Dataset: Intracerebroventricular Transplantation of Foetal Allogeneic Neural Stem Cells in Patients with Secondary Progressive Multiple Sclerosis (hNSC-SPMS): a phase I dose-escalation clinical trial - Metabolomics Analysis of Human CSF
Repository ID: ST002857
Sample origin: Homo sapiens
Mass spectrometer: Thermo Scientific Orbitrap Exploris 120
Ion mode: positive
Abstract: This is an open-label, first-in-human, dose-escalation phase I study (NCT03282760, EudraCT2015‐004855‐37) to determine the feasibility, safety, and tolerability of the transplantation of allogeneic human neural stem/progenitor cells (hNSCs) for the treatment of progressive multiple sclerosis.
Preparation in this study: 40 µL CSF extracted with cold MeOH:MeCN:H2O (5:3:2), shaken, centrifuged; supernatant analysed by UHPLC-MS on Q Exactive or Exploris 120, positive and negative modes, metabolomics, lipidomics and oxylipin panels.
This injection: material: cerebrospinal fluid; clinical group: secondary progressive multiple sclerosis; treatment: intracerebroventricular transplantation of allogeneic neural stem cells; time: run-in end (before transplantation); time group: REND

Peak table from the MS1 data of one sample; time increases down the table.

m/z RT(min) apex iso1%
540.124 2.68 1.1e5 44
783.069 2.68 1.0e5 -
797.082 2.68 8.5e4 -
807.575 2.68 7.7e4 -
692.139 2.68 7.4e4 -
820.583 2.68 6.9e4 59
734.570 2.68 5.4e4 -
906.826 2.68 4.7e4 -
771.577 2.68 4.6e4 76
763.084 2.68 5.3e5 51
621.078 2.68 1.5e5 -
690.141 2.68 1.5e5 -
655.104 2.68 1.3e5 58
809.085 2.68 1.0e5 51
717.079 2.68 8.3e4 -
696.097 2.68 5.3e4 -
813.685 2.68 5.1e4 -
697.095 2.68 4.5e4 -
124.087 2.69 2.9e5 -
83.060 2.69 2.7e5 -
87.092 2.69 1.8e5 -
561.111 2.69 1.7e5 41
762.592 2.69 1.7e5 -
173.941 2.69 1.4e5 -
101.071 2.69 1.2e5 -
691.314 2.69 1.2e5 -
785.066 2.69 8.4e4 -
789.620 2.69 7.4e4 -
623.075 2.69 6.3e4 -
136.062 2.69 4.5e4 -
135.003 2.69 5.6e5 -
281.051 2.69 4.9e5 -
322.078 2.69 4.3e5 -
427.246 2.69 3.3e5 -
316.092 2.69 3.3e5 -
171.943 2.69 3.2e5 -
317.090 2.69 2.7e5 -
300.061 2.69 2.7e5 -
773.074 2.69 1.7e5 65
337.129 2.69 1.6e5 -
338.127 2.69 1.5e5 -
314.113 2.69 1.4e5 -
264.090 2.69 1.3e5 -
338.109 2.69 1.1e5 -
397.293 2.69 9.2e4 -
323.077 2.69 9.0e4 -
171.149 2.69 8.3e4 -
282.051 2.69 8.0e4 -
335.096 2.69 6.6e4 -
283.048 2.69 6.3e4 -
324.075 2.69 6.1e4 -
115.073 2.69 5.9e4 -
744.591 2.69 5.8e4 47
926.174 2.69 5.5e4 -
794.606 2.69 5.2e4 -
768.118 2.69 5.0e4 -
80.948 2.69 4.5e4 -
341.266 2.70 5.9e5 -
472.902 2.70 1.7e5 -
443.334 2.70 7.6e4 27
835.602 2.70 6.8e4 -
796.077 2.70 1.5e5 70
499.128 2.70 1.1e5 -
838.839 2.70 9.4e4 -
352.898 2.70 8.0e4 -
785.086 2.70 7.1e4 -
821.085 2.70 7.0e4 -
797.589 2.70 5.9e4 68
636.149 2.70 4.8e4 -
624.848 2.70 4.8e4 -
807.636 2.70 4.6e4 -
808.077 2.70 4.4e4 -
570.171 2.70 4.0e5 44
521.118 2.70 1.2e5 -
783.187 2.70 7.8e4 -
523.098 2.70 4.6e4 -
636.131 2.71 2.7e5 -
505.087 2.71 1.7e5 44
597.202 2.71 4.8e4 -
763.084 2.72 4.5e5 53
403.128 2.72 2.9e5 14
655.104 2.72 2.2e5 -
690.142 2.72 1.6e5 -
656.104 2.72 1.5e5 48
691.141 2.72 1.4e5 -
420.154 2.72 1.1e5 -
622.078 2.72 6.7e4 -
882.260 2.72 5.8e4 -
776.233 2.72 5.0e4 -
131.962 2.72 4.6e4 -
845.114 2.72 3.8e5 74
817.193 2.72 2.7e5 82
840.158 2.72 2.1e5 77
380.337 2.72 1.4e5 -
695.096 2.72 9.6e4 -
429.261 2.72 6.8e4 -
147.984 2.73 7.4e5 -
105.954 2.73 3.8e5 -
880.260 2.73 1.1e5 -
925.172 2.73 6.1e4 -
603.158 2.73 4.9e4 -
836.616 2.73 4.6e4 -
336.311 2.74 1.3e5 -
319.284 2.74 8.3e4 -
116.144 2.74 4.5e4 -
80.050 2.74 7.3e5 -
387.311 2.74 5.7e4 -
800.163 2.74 4.7e4 -
507.095 2.75 5.2e4 -
881.261 2.75 9.7e4 -
101.071 2.75 9.6e4 -
141.102 2.75 7.7e4 -
165.113 2.75 6.7e4 -
390.111 2.75 5.3e4 -
630.193 2.75 5.9e4 -
82.048 2.75 5.6e4 -
81.053 2.75 4.9e4 -
118.123 2.75 4.6e4 -
876.268 2.76 4.0e5 68
110.020 2.76 3.4e5 -
102.128 2.76 2.3e5 -
174.128 2.76 2.1e5 12
785.147 2.76 2.1e5 79
147.977 2.76 1.3e5 -
782.189 2.76 1.3e5 -
329.160 2.76 1.3e5 -
635.148 2.76 1.1e5 -
780.191 2.76 9.1e4 -
658.511 2.76 9.0e4 43
304.300 2.76 8.0e4 -
112.112 2.76 6.3e4 -
166.098 2.76 5.9e4 -
361.222 2.76 5.8e4 -
799.163 2.76 5.8e4 -
359.316 2.76 5.4e4 -
103.955 2.76 7.3e5 -
247.167 2.76 4.4e5 13
871.181 2.76 3.9e5 74
297.240 2.76 3.5e5 21
878.285 2.76 3.4e5 82
704.212 2.76 2.3e5 49
593.158 2.76 2.1e5 54
663.466 2.76 1.8e5 40
389.112 2.76 1.6e5 -
781.189 2.76 1.4e5 -
711.165 2.76 8.8e4 -
839.176 2.76 7.8e4 -
616.122 2.76 6.2e4 -
725.182 2.76 5.0e4 -
721.185 2.77 5.4e5 55
614.484 2.77 1.9e5 38
261.131 2.77 9.5e4 -
901.263 2.77 4.7e4 -
427.246 2.77 1.5e5 -
158.096 2.77 1.2e5 -
820.212 2.77 8.0e4 -
813.621 2.77 7.9e4 -
127.087 2.77 4.5e4 -
702.214 2.78 6.6e5 55
716.230 2.78 5.0e5 66
312.326 2.78 2.0e5 24
356.069 2.78 1.4e5 -
667.177 2.78 1.4e5 49
308.026 2.78 1.3e5 -
170.096 2.78 1.1e5 -
357.067 2.78 1.1e5 -
840.181 2.78 9.0e4 72
213.142 2.78 7.7e4 -
113.071 2.78 5.6e5 -
87.092 2.78 4.2e5 -
570.458 2.78 2.4e5 -
565.082 2.78 1.6e5 -
101.071 2.78 1.5e5 -
583.093 2.78 1.2e5 -
724.184 2.78 1.1e5 -
82.053 2.78 9.6e4 -
100.076 2.78 9.6e4 -
101.108 2.78 7.5e4 -
561.111 2.78 7.5e4 -
125.071 2.78 6.0e4 -
269.211 2.78 4.5e4 -
540.124 2.79 3.6e5 37
469.314 2.79 3.5e5 27
629.099 2.79 1.9e5 -
595.156 2.79 6.2e4 53
575.413 2.79 7.1e5 28
523.098 2.79 3.1e5 33
697.076 2.79 1.1e5 55
613.067 2.79 9.6e4 47
789.620 2.79 7.3e4 -
785.654 2.79 5.9e4 56
731.607 2.79 5.6e4 -
796.622 2.79 5.6e4 -
498.901 2.79 5.9e5 -
619.440 2.79 3.7e5 39
923.194 2.79 1.5e5 84
818.605 2.79 1.1e5 60
918.542 2.79 1.1e5 54
792.589 2.79 1.1e5 37
474.940 2.79 9.6e4 -
